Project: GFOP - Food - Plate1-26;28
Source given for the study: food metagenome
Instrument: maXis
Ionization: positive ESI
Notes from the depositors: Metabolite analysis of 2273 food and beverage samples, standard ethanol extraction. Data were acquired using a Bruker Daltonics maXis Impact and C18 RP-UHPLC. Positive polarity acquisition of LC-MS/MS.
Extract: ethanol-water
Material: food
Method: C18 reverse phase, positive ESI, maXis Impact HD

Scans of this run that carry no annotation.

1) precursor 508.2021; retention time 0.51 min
       m/z     I(rel)
  103.0552         13
  120.0809        867
  121.0839         91
  127.0385         15
  131.0488         42
  149.0596         76
  166.0864       1000
  167.0896        116

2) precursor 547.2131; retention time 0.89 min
       m/z     I(rel)
  118.0662         19
  132.0803         15
  144.0818         23
  146.0606         81
  159.0917         30
  188.0709       1000
  189.0738        130
  190.0780         17
  205.0977        272
  206.1018         43

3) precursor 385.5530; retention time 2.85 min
       m/z     I(rel)
   70.0662        171
   84.0445         40
   86.0979         48
   93.0451         32
  101.0708         32
  110.0715       1000
  111.0744         99
  129.0986         33
  130.0518         33
  138.0662         41
  143.1185         30
  147.0778         91
  155.0912         60
  162.1028         27
  169.1623         26
  183.1479        114
  227.0996         67
  231.1233        202
  235.1182        150
  236.1198         26
  242.1875         31
  244.1255         28
  260.1165         28
  266.1217         47
  266.1605         41
  298.6815         28
  302.1961         43
  305.1336         38
  323.1450         28
  330.1931         98
  331.2006         38
  334.2278         32
  347.2109         35
  348.2043         33
  362.2109         26
  373.2050         25

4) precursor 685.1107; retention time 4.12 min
       m/z     I(rel)
   70.0661         45
  103.0530         41
  110.0745         37
  120.0816       1000
  121.0858        135
  129.1038         76
  169.1333         42
  175.1071         70
  185.0935         54
  191.1187        272
  203.1216         58
  219.1134        210
  231.1217         39
  237.1380         64
  263.1368         46
  288.0827         91
  308.1688         54
  622.0203         70
  681.0442         40

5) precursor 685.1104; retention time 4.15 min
       m/z     I(rel)
  103.0534         45
  120.0803       1000
  121.0850         77
  129.1016         31
  175.1075         73
  191.1200        289
  192.1230         43
  203.1234         42
  219.1147        147
  237.1378         37
  288.0857         53
  294.1815         38
  308.1701         46
  359.1181         33
  500.7540         32
  622.0342         40
  682.0562         32
  682.2872         61
  682.7918         35
  685.1149         39

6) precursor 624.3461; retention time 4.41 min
       m/z     I(rel)
  331.9555         13
  393.9695         20
  413.9774         17
  415.9719         15
  455.9880         16
  475.9953         21
  477.9902         43
  540.0057        107
  541.0073         12
  558.0170         36
  622.0294       1000

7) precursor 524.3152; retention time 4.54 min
       m/z     I(rel)
   70.0663         36
   86.0976        112
  115.0879         47
  119.0484         38
  120.0822         46
  136.0756       1000
  137.0761        127
  147.0776         43
  175.1144         38
  197.1300         44
  215.1414         40
  240.0990         46
  249.1603        229
  250.1606         52
  253.1639         47
  258.1092        103
  271.1793         62
  277.1562         77
  288.2035        130
  353.1866         66
  371.1980         50
  401.2882         87
  514.3705         66

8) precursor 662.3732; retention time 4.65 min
       m/z     I(rel)
  101.0719         55
  129.1015         89
  197.1257         91
  245.1134       1000
  246.1179        119
  297.6966         54
  298.1755        196
  342.1787        107
  345.7148        111
  397.2458        170
  398.2347         56
  455.2661        126
  469.2230         55
  496.3082        229
  497.3115        100
  540.0105         57
  583.3229        179
  584.3304         73
  593.3611         54
  594.3759         56
  622.0258        563
  623.0381         53

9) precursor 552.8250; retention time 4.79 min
       m/z     I(rel)
   86.0976        349
  102.0534         98
  129.1004         57
  136.0767        905
  137.0764        110
  147.0757         87
  175.1222         79
  193.0988       1000
  194.1000        131
  199.1837         84
  214.1551        121
  215.1395        125
  221.0915        300
  240.0963         97
  243.1346        118
  253.1667         63
  258.1045        156
  259.1137         61
  271.1764        120
  288.1980        242
  329.0178         55
  334.1784         75
  353.1824         63
  371.1933        184
  401.2886        164
  402.2946         80
  514.3685        132
  515.3583         55
  529.3469        161

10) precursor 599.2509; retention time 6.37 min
       m/z     I(rel)
  271.0992         52
  284.1174         36
  304.1195        117
  319.1313         70
  343.1404         47
  375.1605         49
  390.1439         59
  391.1558         60
  404.1603        146
  405.1723         70
  418.1741         45
  431.1844         38
  446.1711         53
  447.1638         42
  448.1882        145
  449.1880         46
  450.1705         35
  464.1809       1000
  465.1247         44
  465.1858        482
  466.1873        115
  539.2393         37
  571.2534        151
  572.2584         76
  581.2438         37
  582.2407         33
  584.2214         38
  585.2289         40
  599.2505        417

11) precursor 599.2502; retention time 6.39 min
       m/z     I(rel)
  332.1404         95
  343.1302         50
  375.1577         53
  389.1802         56
  392.1810         56
  404.1631        199
  418.1735         58
  448.1870        109
  449.1940        107
  464.1814       1000
  465.1867        435
  466.1861         76
  571.2517        127
  599.2463        314

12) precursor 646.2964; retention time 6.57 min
       m/z     I(rel)
  334.0576         12
  334.1420       1000
  335.1459        224
  336.1538         79
  337.1046        240
  338.1081         42
  352.1510         43
  644.0036         20

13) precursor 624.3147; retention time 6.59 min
       m/z     I(rel)
  112.0759         41
  169.0642         19
  197.0605         16
  199.0759         21
  227.0705        202
  228.0737         26
  312.1601        329
  313.1631         69
  314.1662         11
  361.2746         19
  393.9704         17
  413.9750         11
  415.9723         14
  455.9865         15
  475.9936         19
  477.9898         36
  540.0056         99
  541.0072         13
  558.0144         33
  622.0291       1000

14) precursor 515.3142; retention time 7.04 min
       m/z     I(rel)
   86.0973         58
   95.0846         15
  104.0822         18
  104.1069        478
  105.1109         44
  146.9814        235
  163.0108         20
  164.9924         23
  180.9544         29
  184.0722         42
  198.9667         21
  212.0516         18
  216.9800         22
  228.9794         19
  240.1020         39
  296.9455         17
  313.2737        287
  314.2774         53
  331.2151         17
  334.9602         22
  415.2200         33
  449.2002         37
  459.2489       1000
  460.2513        128
  461.2578         31
  467.2103         19
  475.2090         19
  478.2787         15
  478.3339         83
  479.3349         26
  485.7806         60
  486.2795         17
  486.7866         16
  515.3173         70

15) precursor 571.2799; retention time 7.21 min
       m/z     I(rel)
   86.0977         59
  112.0757        170
  124.9992         52
  135.0442         51
  140.1069         30
  166.0873         53
  166.1243         33
  184.0738       1000
  185.0773         72
  192.1013        187
  193.1041         38
  201.0547        218
  202.0577         23
  223.0744         29
  225.0558         72
  251.0690         61
  255.0656         81
  286.1435         39
  289.0869         23
  310.1430        196
  311.1491         26
  319.0936         51
  336.1585        146
  337.1645         34
  338.1393        296
  339.1417         67
  345.1136         86
  373.1083        252
  374.1128         79
  401.1013        110
  402.1039         44
  458.1971        218
  459.2006         54
  486.1924        660
  487.1958        195
  488.1930         39

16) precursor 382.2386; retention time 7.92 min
       m/z     I(rel)
   84.0792         42
   98.0602         61
  103.0563         31
  126.0928         32
  131.0483        148
  132.0614         26
  135.0438        809
  136.0464         45
  140.1070         33
  157.0654         30
  161.0608        121
  164.1108         33
  165.1134         28
  175.0778         34
  187.0773         57
  188.0795         47
  201.0932         37
  283.1688         32
  311.1656         35
  312.1785         27
  354.2455         35
  382.2386       1000

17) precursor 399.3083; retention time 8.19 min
       m/z     I(rel)
  175.0161        107
  231.0763         22
  399.3091       1000

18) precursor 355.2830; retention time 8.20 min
       m/z     I(rel)
  317.1791         73
  335.1945        131
  336.2032         54
  355.2830       1000

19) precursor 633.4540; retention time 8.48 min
       m/z     I(rel)
  365.1078         25
  633.4555       1000

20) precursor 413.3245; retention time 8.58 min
       m/z     I(rel)
   86.0956         44
  119.0873         42
  131.0473         49
  132.0995         38
  135.0444        313
  136.0484         48
  149.0576         41
  154.0823         75
  161.0617         39
  337.2036        173
  338.2089         45
  413.3253       1000

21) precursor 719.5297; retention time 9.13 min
       m/z     I(rel)
  308.2939         54
  365.1049         29
  577.5188         67
  719.5283       1000

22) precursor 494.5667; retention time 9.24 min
       m/z     I(rel)
  380.3260         49
  494.5668       1000

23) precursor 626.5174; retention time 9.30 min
       m/z     I(rel)
  287.9504         15
  365.1112         15
  393.9644         19
  394.9668         15
  396.9666         16
  414.9782         14
  455.9900         16
  456.9940         16
  476.9913         31
  477.9839         25
  478.9943         22
  540.0037         22
  540.9567         18
  541.0142        102
  542.0164         25
  559.0190         53
  560.0211         19
  622.0338         35
  623.0323       1000
  623.3789         16
  623.8738         14
  624.0353        274

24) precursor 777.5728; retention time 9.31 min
       m/z     I(rel)
  146.9830         43
  184.0700         16
  365.1065          9
  599.4916         15
  723.4835         12
  777.5706       1000

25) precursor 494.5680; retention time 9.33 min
       m/z     I(rel)
  494.3976         37
  494.5669       1000

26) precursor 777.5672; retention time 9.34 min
       m/z     I(rel)
  146.9812         48
  184.0720         46
  577.5178         16
  599.5029         38
  723.4984         19
  777.5695       1000

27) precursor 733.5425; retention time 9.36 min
       m/z     I(rel)
  124.9980          8
  184.0733        464
  185.0752         29
  365.1056         17
  478.3281          8
  733.5445       1000

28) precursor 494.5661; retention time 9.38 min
       m/z     I(rel)
  494.5665       1000

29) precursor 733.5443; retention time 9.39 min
       m/z     I(rel)
  184.0740        283
  185.0748         23
  733.5439       1000

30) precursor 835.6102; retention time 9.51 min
       m/z     I(rel)
  146.9831         12
  184.0732         31
  577.5255          9
  782.5712         12
  833.5900          9
  835.6122       1000

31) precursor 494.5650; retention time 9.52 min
       m/z     I(rel)
  494.5680       1000

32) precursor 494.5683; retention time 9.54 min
       m/z     I(rel)
  365.1067         43
  494.5660       1000

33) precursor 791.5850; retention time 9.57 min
       m/z     I(rel)
  184.0737        199
  185.0780         27
  186.0774          8
  365.1070         11
  603.5464         10
  605.5569         11
  788.6010         10
  791.5865       1000

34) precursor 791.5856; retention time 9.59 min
       m/z     I(rel)
  184.0729        109
  185.0748         17
  365.1077          7
  603.5389          8
  605.5588          6
  788.6093          9
  789.6140          7
  791.5855       1000

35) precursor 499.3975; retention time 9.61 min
       m/z     I(rel)
  203.0556         32
  333.1955         28
  365.1077         26
  496.5753         98
  499.3980       1000

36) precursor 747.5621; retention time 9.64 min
       m/z     I(rel)
   95.0856          6
  184.0742         51
  185.0791          7
  308.2935         11
  339.2930          8
  365.1104          9
  603.5363         52
  604.5438         23
  605.5535         51
  606.5605         22
  747.5594       1000

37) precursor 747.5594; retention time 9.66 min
       m/z     I(rel)
  184.0732         23
  603.5321         24
  604.5373          9
  605.5502         31
  606.5549          7
  747.5598       1000

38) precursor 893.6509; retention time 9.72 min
       m/z     I(rel)
  184.0715         11
  213.2237          7
  365.1031         13
  893.6542       1000

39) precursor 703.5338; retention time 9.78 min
       m/z     I(rel)
  365.1059          8
  703.5338       1000

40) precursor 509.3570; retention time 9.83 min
       m/z     I(rel)
  203.0537         53
  365.1016         53
  507.3288         44
  509.3554       1000
